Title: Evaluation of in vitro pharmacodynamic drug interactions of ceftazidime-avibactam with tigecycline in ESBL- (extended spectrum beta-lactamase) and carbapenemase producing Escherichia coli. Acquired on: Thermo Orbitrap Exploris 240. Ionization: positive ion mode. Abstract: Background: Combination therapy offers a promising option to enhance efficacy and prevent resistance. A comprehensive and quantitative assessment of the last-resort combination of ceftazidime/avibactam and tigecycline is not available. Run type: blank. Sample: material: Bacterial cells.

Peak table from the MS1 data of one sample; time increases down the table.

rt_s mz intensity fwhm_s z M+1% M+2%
531 188.0915 4.3e4 39 - - -
532 271.1650 7.3e4 103 - - -
532 268.1653 6.1e4 56 - - -
532 257.9323 4.9e4 61 - - -
532 135.0274 4.4e4 31 - - -
532 239.1137 4.3e4 90 - - -
532 497.8306 4.2e4 40 - - -
532 188.0704 4.1e4 12 - - -
533 132.0765 2.3e5 5 - - -
533 613.0727 1.5e5 42 - - -
533 306.0816 7.6e4 23 - - -
533 711.0400 5.8e4 41 - - -
533 75.0996 4.4e4 11 - - -
533 377.8816 4.1e4 42 - - -
533 468.3890 4.1e4 79 - - -
533 114.1276 3.6e4 73 - - -
533 256.1732 3.5e4 6 - - -
533 292.1651 3.5e4 5 - - -
534 192.0865 2.6e5 57 - - -
534 663.4526 4.8e4 113 - - -
535 72.0806 1.8e6 15 - - -
535 130.0497 4.6e5 7 - - -
535 312.1915 5.0e4 45 - - -
535 300.1914 4.3e4 14 - - -
535 204.0865 4.2e4 5 - - -
535 638.7087 3.4e4 29 - - -
536 106.0497 3.7e5 6 - - -
536 144.0653 2.2e5 37 - - -
536 494.8112 1.4e5 7 - - -
536 470.8111 1.2e5 6 - - -
536 292.1734 4.7e4 91 - - -
536 253.1543 4.6e4 34 - - -
536 582.5922 3.8e4 16 - - -
536 113.1072 3.7e4 21 - - -
536 269.1494 3.2e4 6 - - -
537 117.0740 1.1e6 4 - - -
537 74.0963 6.5e5 28 - - -
537 209.1029 4.2e4 4 - - -
538 141.0657 5.0e4 18 - - -
538 151.0575 4.6e4 16 - - -
538 684.2016 3.6e4 41 - - -
538 188.1279 3.5e4 41 - - -
538 273.1267 3.4e4 45 - - -
539 168.0687 3.3e5 53 - - -
539 591.0909 1.2e5 44 - - -
539 314.2071 4.5e4 60 - - -
540 132.0653 1.4e6 13 - - -
540 195.1227 7.6e4 31 - - -
540 307.1648 5.2e4 40 - - -
540 830.9893 3.5e4 12 - - -
540 484.7792 3.3e4 17 - - -
541 139.1228 3.7e4 91 - - -
541 144.0653 2.0e5 7 - - -
541 493.1239 1.8e5 45 - - -
541 398.8108 1.3e5 79 - - -
541 292.1654 3.5e4 35 - - -
541 240.9057 3.4e4 28 - - -
541 252.1705 3.4e4 26 - - -
542 74.0599 7.2e5 15 - - -
542 373.1748 1.2e5 42 - - -
542 208.1078 3.5e4 37 - - -
542 610.6234 3.4e4 16 - - -
543 240.0501 1.8e5 93 - - -
543 258.1890 5.9e4 27 - - -
543 275.1058 3.8e4 11 - - -
543 250.1184 3.7e4 12 - - -
544 118.1224 3.9e4 7 - - -
545 74.0963 5.8e5 7 - - -
545 386.8291 4.4e4 18 - - -
545 370.2698 3.6e4 12 - - -
545 96.0443 3.5e4 19 - - -
546 291.0972 5.0e4 60 - - -
546 152.0817 3.6e4 30 - - -
546 76.0940 3.6e4 40 - - -
546 360.3621 3.4e4 13 - - -
547 278.8615 1.7e5 89 - - -
547 122.0848 7.9e4 9 - - -
547 217.1181 6.8e4 72 - - -
547 225.1596 3.8e4 25 - - -
548 106.0497 4.0e5 14 - - -
548 242.0657 7.4e4 110 - - -
548 282.1445 4.3e4 28 - - -
548 184.1330 4.0e4 49 - - -
548 190.1436 3.4e4 23 - - -
549 261.1443 4.3e4 24 - - -
549 137.9830 3.8e4 71 - - -
550 180.0766 7.9e4 28 - - -
550 285.1442 5.5e4 75 - - -
550 253.1181 3.6e4 44 - - -
551 72.0806 1.8e6 14 - - -
551 271.1286 3.4e4 23 - - -
552 75.0632 3.8e4 112 - - -
552 188.0704 3.3e4 9 - - -
553 310.2122 3.6e4 6 - - -
553 121.0646 9.8e4 74 - - -
553 156.1129 4.6e4 52 - - -
553 112.1120 3.6e4 20 - - -
553 226.1799 3.3e4 10 - - -
554 340.2227 5.5e4 68 - - -
554 98.0963 4.9e4 49 - - -
